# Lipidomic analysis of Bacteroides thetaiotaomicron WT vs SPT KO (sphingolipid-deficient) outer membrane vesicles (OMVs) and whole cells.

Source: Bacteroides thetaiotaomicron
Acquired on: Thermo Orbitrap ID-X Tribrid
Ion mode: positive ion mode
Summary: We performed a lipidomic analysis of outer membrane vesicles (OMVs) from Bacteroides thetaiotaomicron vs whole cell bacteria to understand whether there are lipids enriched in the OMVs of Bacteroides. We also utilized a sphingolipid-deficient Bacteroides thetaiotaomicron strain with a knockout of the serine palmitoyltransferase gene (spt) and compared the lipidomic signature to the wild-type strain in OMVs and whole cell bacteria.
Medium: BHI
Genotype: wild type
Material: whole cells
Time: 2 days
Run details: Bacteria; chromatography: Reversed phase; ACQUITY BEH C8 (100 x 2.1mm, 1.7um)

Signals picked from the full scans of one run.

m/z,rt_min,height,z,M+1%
286.274,4.19,1.0e5,1,19
292.261,4.19,8.4e4,-,-
320.295,4.19,3.9e5,1,18
790.589,4.19,1.6e5,1,38
342.277,4.19,9.3e4,1,31
344.316,4.19,6.6e4,-,-
299.258,4.20,1.6e5,1,16
316.248,4.20,7.2e4,-,-
358.332,4.21,1.2e5,-,-
269.247,4.21,6.8e4,-,-
371.222,4.21,9.4e4,1,20
277.214,4.21,6.6e4,-,-
484.267,4.22,2.7e5,1,20
291.253,4.22,1.3e5,1,18
335.279,4.23,2.7e5,1,18
329.211,4.23,1.4e5,1,12
314.305,4.23,1.4e5,-,-
337.156,4.23,1.7e5,1,24
440.358,4.23,1.6e5,1,22
352.306,4.23,1.4e5,1,20
396.332,4.23,1.1e5,1,24
379.306,4.23,6.8e4,-,-
577.107,4.23,6.8e4,1,27
415.183,4.24,3.7e5,1,17
315.174,4.24,3.0e5,1,28
448.244,4.24,2.0e5,1,21
433.133,4.24,1.7e5,1,22
487.105,4.24,1.5e5,1,23
484.384,4.24,1.5e5,1,28
528.411,4.24,1.4e5,1,25
563.091,4.24,1.3e5,1,28
451.144,4.24,1.2e5,1,20
669.323,4.24,1.1e5,1,34
736.357,4.24,9.7e4,2,88
425.135,4.24,8.3e4,-,-
691.305,4.24,8.1e4,-,-
572.437,4.24,8.0e4,1,35
549.076,4.24,8.0e4,-,-
464.209,4.24,7.4e4,-,-
433.193,4.24,7.2e4,-,-
717.314,4.24,7.0e4,1,35
753.276,4.24,6.8e4,-,-
410.168,4.24,6.6e4,-,-
357.147,4.25,4.2e5,1,18
335.165,4.25,3.3e5,1,19
419.118,4.25,2.6e5,1,19
255.280,4.25,2.4e5,1,18
330.210,4.25,1.6e5,-,-
383.157,4.25,1.6e5,1,23
501.121,4.25,1.5e5,1,25
356.280,4.25,1.3e5,1,21
443.178,4.25,1.3e5,1,26
401.167,4.25,1.1e5,-,-
513.114,4.25,1.0e5,1,18
429.290,4.25,1.0e5,-,-
680.333,4.25,1.0e5,1,36
685.288,4.25,9.7e4,1,40
591.064,4.25,7.0e4,1,34
527.130,4.25,7.0e4,1,30
363.311,4.25,6.9e4,-,-
460.294,4.25,6.9e4,-,-
605.079,4.25,6.9e4,1,32
497.272,4.25,1.1e5,1,30
409.343,4.25,1.0e5,1,25
569.108,4.25,7.4e4,1,34
301.216,4.25,7.0e4,-,-
393.309,4.26,2.5e5,1,24
268.264,4.26,2.3e5,1,20
279.279,4.26,1.9e5,1,15
424.363,4.26,1.1e5,1,22
431.325,4.26,8.8e4,-,-
532.385,4.27,3.3e5,1,30
576.411,4.27,1.9e5,-,-
489.362,4.27,1.2e5,1,17
311.219,4.27,3.0e5,-,-
309.204,4.27,2.5e5,-,-
199.169,4.27,1.6e5,-,-
287.222,4.28,1.1e5,-,-
304.248,4.28,8.2e4,-,-
468.390,4.29,1.3e5,-,-
609.380,4.30,2.4e5,2,44
631.393,4.30,1.7e5,-,-
400.306,4.30,1.4e5,-,-
482.882,4.30,1.2e5,-,-
474.884,4.30,1.1e5,-,-
270.921,4.30,1.0e5,-,-
779.375,4.30,8.6e4,2,119
446.911,4.30,8.3e4,-,-
343.212,4.30,8.2e4,-,-
468.353,4.30,8.0e4,-,-
577.415,4.30,7.8e4,-,-
284.937,4.30,7.6e4,-,-
488.900,4.30,7.2e4,-,-
427.306,4.30,6.6e4,-,-
754.544,4.30,4.0e5,-,-
755.547,4.30,3.7e5,-,-
444.332,4.30,3.1e5,1,24
587.366,4.30,2.5e5,2,91
242.949,4.30,2.1e5,-,-
352.319,4.30,1.9e5,-,-
312.326,4.30,1.9e5,-,-
346.908,4.30,1.4e5,-,-
383.279,4.30,1.3e5,-,-
620.437,4.30,1.3e5,-,-
454.851,4.30,1.3e5,-,-
487.185,4.30,1.3e5,-,-
1112.673,4.30,1.3e5,-,-
434.275,4.30,1.1e5,-,-
512.379,4.30,1.1e5,-,-
664.463,4.30,9.8e4,-,-
556.406,4.30,8.7e4,-,-
420.912,4.30,8.6e4,-,-
248.966,4.30,7.9e4,-,-
556.442,4.30,7.6e4,-,-
262.217,4.30,7.5e4,-,-
697.432,4.30,7.1e4,-,-
426.879,4.30,6.9e4,-,-
565.353,4.31,4.5e5,2,66
488.358,4.31,4.4e5,-,-
543.340,4.31,4.1e5,2,52
502.374,4.31,3.1e5,1,23
228.933,4.31,2.3e5,-,-
439.278,4.31,2.2e5,-,-
468.867,4.31,2.0e5,-,-
546.400,4.31,2.0e5,-,-
352.925,4.31,1.7e5,-,-
1068.646,4.31,1.7e5,-,-
708.489,4.31,1.5e5,-,-
386.864,4.31,1.3e5,-,-
406.896,4.31,1.3e5,-,-
653.406,4.31,1.3e5,2,55
324.952,4.31,1.2e5,-,-
260.959,4.31,1.1e5,-,-
458.348,4.31,9.6e4,-,-
392.881,4.31,6.9e4,-,-
297.243,4.31,6.8e4,-,-
399.285,4.32,3.7e5,1,15
521.327,4.32,2.4e5,-,-
981.598,4.32,1.5e5,-,-
310.310,4.32,1.3e5,-,-
298.311,4.32,9.0e4,-,-
590.426,4.32,8.8e4,-,-
936.568,4.32,2.2e5,1,69
1024.620,4.32,1.6e5,1,54
892.542,4.33,3.1e5,1,50
477.301,4.33,1.8e5,2,60
455.288,4.33,8.7e4,2,55
297.082,4.33,8.1e4,-,-
448.244,4.34,3.2e5,1,22
848.516,4.34,2.9e5,1,58
408.251,4.34,1.7e5,-,-
464.209,4.34,1.4e5,-,-
470.225,4.34,1.3e5,-,-
532.196,4.34,1.3e5,-,-
510.214,4.34,1.0e5,1,22
524.230,4.34,8.5e4,-,-
546.212,4.34,6.5e4,-,-
600.183,4.34,6.5e4,-,-
804.490,4.34,3.3e5,1,48
760.463,4.34,2.8e5,1,41
541.277,4.34,2.3e5,1,24
500.277,4.34,1.1e5,1,26
559.288,4.34,1.1e5,-,-
848.630,4.34,9.2e4,-,-
343.224,4.34,8.2e4,-,-
716.437,4.35,2.9e5,1,42
672.411,4.35,2.2e5,1,35
390.285,4.35,1.9e5,1,20
395.240,4.35,1.3e5,1,22
324.251,4.35,8.4e4,1,20
628.385,4.36,1.3e5,1,35
281.211,4.36,1.3e5,-,-
584.358,4.36,9.8e4,1,42
339.157,4.36,8.7e4,-,-
354.261,4.36,8.2e4,-,-
540.332,4.36,7.7e4,-,-
401.128,4.36,6.5e4,-,-
484.267,4.38,1.2e5,1,27
822.394,4.38,6.9e4,2,80
527.305,4.38,1.3e5,1,30
306.277,4.39,1.2e5,1,15
267.229,4.39,1.2e5,-,-
322.272,4.40,3.4e5,1,18
472.327,4.40,2.4e5,1,27
300.290,4.40,1.6e5,1,25
428.301,4.40,1.2e5,1,25
478.224,4.40,4.3e5,1,16
546.212,4.40,4.1e5,1,25
484.241,4.40,3.5e5,1,22
524.230,4.40,3.0e5,1,23
516.353,4.40,2.6e5,1,27
538.245,4.40,2.0e5,1,21
560.227,4.40,1.8e5,1,23
321.204,4.40,1.8e5,1,27
879.547,4.40,1.6e5,1,49
622.198,4.40,1.5e5,1,38
520.312,4.40,1.4e5,1,23
917.494,4.40,1.1e5,1,45
690.185,4.40,1.0e5,1,23
498.304,4.40,9.1e4,-,-
